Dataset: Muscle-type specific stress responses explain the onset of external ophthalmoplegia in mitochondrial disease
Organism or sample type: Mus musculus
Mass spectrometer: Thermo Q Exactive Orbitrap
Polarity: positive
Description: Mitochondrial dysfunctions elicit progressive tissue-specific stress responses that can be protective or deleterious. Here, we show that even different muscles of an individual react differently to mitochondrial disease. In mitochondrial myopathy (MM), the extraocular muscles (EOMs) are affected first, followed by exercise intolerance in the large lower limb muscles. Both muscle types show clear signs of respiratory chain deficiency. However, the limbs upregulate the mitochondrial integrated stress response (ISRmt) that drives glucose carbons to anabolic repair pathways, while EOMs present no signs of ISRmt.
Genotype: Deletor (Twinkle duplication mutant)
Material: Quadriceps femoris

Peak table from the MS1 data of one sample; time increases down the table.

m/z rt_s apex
261.221 115 2.4e5
159.077 115 2.3e5
528.410 115 2.0e5
335.219 116 2.3e6
329.269 116 1.2e6
339.154 116 9.5e5
316.248 116 8.0e5
358.259 116 7.3e5
105.070 116 7.0e5
255.232 116 6.3e5
420.332 116 5.6e5
346.259 116 5.5e5
225.221 116 4.7e5
291.195 116 4.6e5
331.190 116 4.5e5
341.233 116 4.2e5
301.238 116 3.4e5
263.201 116 3.4e5
249.221 116 2.9e5
364.248 116 2.9e5
380.337 116 2.8e5
356.243 116 2.7e5
355.248 116 2.4e5
285.206 118 3.0e6
353.266 118 2.7e6
302.233 118 2.1e6
337.235 118 1.8e6
315.253 118 1.7e6
277.216 118 1.5e6
339.251 118 1.4e6
243.195 118 1.4e6
314.269 118 1.3e6
307.188 118 1.3e6
257.211 118 1.1e6
325.237 118 9.0e5
283.227 118 8.9e5
332.279 118 8.0e5
281.211 118 8.0e5
349.314 118 6.1e5
235.206 118 5.0e5
386.197 118 5.0e5
357.170 118 4.7e5
267.232 118 4.4e5
246.153 118 4.2e5
421.258 118 4.1e5
342.264 118 3.7e5
265.216 118 3.7e5
369.262 118 3.5e5
445.316 118 3.3e5
274.238 118 3.2e5
312.217 118 3.2e5
320.258 118 3.2e5
368.316 118 3.1e5
350.233 118 3.0e5
460.327 118 2.8e5
277.180 118 2.4e5
267.196 119 2.3e6
282.279 119 1.9e6
311.222 119 1.6e6
459.247 119 1.4e6
271.190 119 1.3e6
317.269 119 1.2e6
253.180 119 1.1e6
295.190 119 9.9e5
344.243 119 8.5e5
288.217 119 7.4e5
467.299 119 7.1e5
249.185 119 7.1e5
279.194 119 5.4e5
219.174 119 5.1e5
119.049 119 4.4e5
215.143 119 4.1e5
306.243 119 4.0e5
352.306 119 3.6e5
342.227 119 3.6e5
439.269 119 3.1e5
376.212 119 2.4e5
313.201 119 2.4e5
269.211 120 2.3e6
329.280 120 1.2e6
229.180 120 1.0e6
280.264 120 9.8e5
353.230 120 7.4e5
321.205 120 7.1e5
315.196 120 6.3e5
325.201 120 5.8e5
339.217 120 5.3e5
265.178 120 5.1e5
301.180 120 4.7e5
351.252 120 4.4e5
295.263 120 4.2e5
333.205 120 4.2e5
268.126 120 4.2e5
299.185 120 3.8e5
303.217 120 3.3e5
388.269 120 3.3e5
275.169 120 3.1e5
309.206 121 1.9e6
257.175 121 1.4e6
296.259 121 9.7e5
